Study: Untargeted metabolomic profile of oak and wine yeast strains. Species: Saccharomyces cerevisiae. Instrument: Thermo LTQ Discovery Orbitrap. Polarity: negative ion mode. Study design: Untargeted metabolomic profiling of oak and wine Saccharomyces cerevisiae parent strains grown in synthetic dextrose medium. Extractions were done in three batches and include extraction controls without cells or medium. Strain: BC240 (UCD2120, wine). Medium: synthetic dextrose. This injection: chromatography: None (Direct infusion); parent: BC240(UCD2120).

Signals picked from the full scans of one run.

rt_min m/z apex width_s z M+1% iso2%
0.07 139.008 2.0e5 2 - - -
0.07 321.211 9.1e4 6 - - -
0.07 396.251 5.0e4 6 - - -
0.08 307.195 2.0e6 6 1 14 4
0.08 79.958 7.6e5 2 - - -
0.08 337.206 2.5e5 6 - - -
0.08 323.190 2.0e5 6 - - -
0.08 381.232 1.5e5 7 - - -
0.08 328.059 1.1e5 3 - - -
0.08 367.217 9.4e4 6 - - -
0.08 173.105 8.0e4 2 - - -
0.08 195.828 5.3e4 4 - - -
0.08 164.958 4.4e4 4 - - -
0.08 241.012 4.0e4 3 - - -
0.09 360.971 1.2e5 2 - - -
0.09 202.904 1.0e5 2 - - -
0.09 294.039 7.0e4 4 - - -
0.09 154.063 5.3e4 2 - - -
0.09 265.021 4.0e4 3 - - -
0.10 216.919 2.1e5 5 - - -
0.10 285.010 1.8e5 4 - - -
0.10 338.989 1.8e5 7 - - -
0.10 309.175 1.2e5 5 - - -
0.10 336.860 7.2e4 3 - - -
0.10 178.964 6.4e4 3 - - -
0.10 303.952 5.6e4 10 - - -
0.10 156.927 4.9e4 3 - - -
0.10 380.073 4.6e4 5 - - -
0.10 434.930 1.1e5 7 - - -
0.10 265.012 6.9e4 3 - - -
0.10 295.176 6.6e4 7 - - -
0.10 392.089 5.8e4 7 - - -
0.10 313.045 3.7e4 6 - - -
0.10 196.854 2.5e4 4 - - -
0.11 96.960 1.4e7 2 - - -
0.11 216.910 1.1e6 4 - - -
0.11 111.009 4.9e5 7 - - -
0.11 259.023 3.3e5 8 - - -
0.11 352.834 1.2e5 5 - - -
0.11 218.906 9.2e4 4 - - -
0.11 191.020 8.3e4 5 - - -
0.11 174.938 6.5e4 10 - - -
0.11 330.851 5.9e4 6 - - -
0.11 81.954 5.9e4 7 - - -
0.11 266.959 5.3e4 4 - - -
0.11 265.996 4.6e4 10 - - -
0.11 488.757 4.5e4 2 - - -
0.11 265.984 3.8e4 3 - - -
0.12 279.164 1.1e6 6 1 14 5
0.12 353.201 6.5e4 6 - - -
0.12 383.115 6.5e4 10 - - -
0.12 289.034 5.1e4 6 - - -
0.12 356.991 3.9e4 4 - - -
0.12 175.062 3.8e4 8 - - -
0.12 254.079 3.6e4 9 - - -
0.12 317.162 3.2e4 2 - - -
0.13 194.928 1.6e6 4 - - -
0.13 293.180 1.3e6 6 1 14 -
0.13 79.958 1.3e6 5 - - -
0.13 379.070 3.4e5 6 - - -
0.13 393.085 2.0e5 6 - - -
0.13 234.879 1.1e5 7 - - -
0.13 378.074 8.8e4 6 - - -
0.13 138.981 5.0e4 8 - - -
0.13 565.049 3.8e4 3 - - -
0.13 145.015 3.8e4 13 - - -
0.13 439.077 2.8e4 3 - - -
0.14 265.148 1.2e6 6 1 11 4
0.14 311.169 2.5e5 5 - - -
0.14 404.045 1.9e5 5 - - -
0.14 98.965 1.2e5 5 - - -
0.14 196.924 1.2e5 4 - - -
0.14 229.012 1.1e5 6 - - -
0.14 227.141 1.0e5 8 - - -
0.14 195.824 5.7e4 7 - - -
0.14 297.244 4.6e4 11 - - -
0.14 254.959 4.1e4 4 - - -
0.14 196.933 4.0e4 4 - - -
0.15 96.961 1.7e7 4 - - -
0.15 232.884 2.5e6 7 - - -
0.15 277.024 1.2e6 7 1 5 3
0.15 194.937 8.1e5 4 - - -
0.15 98.956 7.2e5 5 - - -
0.15 272.056 5.0e5 6 1 8 -
0.15 232.893 4.1e5 7 - - -
0.15 78.959 3.6e5 7 - - -
0.15 255.233 3.5e5 6 1 16 -
0.15 325.185 2.7e5 6 1 22 -
0.15 368.808 1.7e5 5 - - -
0.15 119.035 1.3e5 9 - - -
0.15 495.044 1.0e5 5 - - -
0.15 97.960 9.6e4 5 - - -
0.15 234.883 9.1e4 7 - - -
0.15 271.229 9.0e4 8 - - -
0.15 297.153 7.4e4 5 - - -
0.15 243.030 7.3e4 4 - - -
0.15 184.986 7.3e4 4 - - -
0.15 253.218 6.0e4 6 - - -
0.15 244.014 5.9e4 4 - - -
0.15 370.805 4.6e4 4 - - -
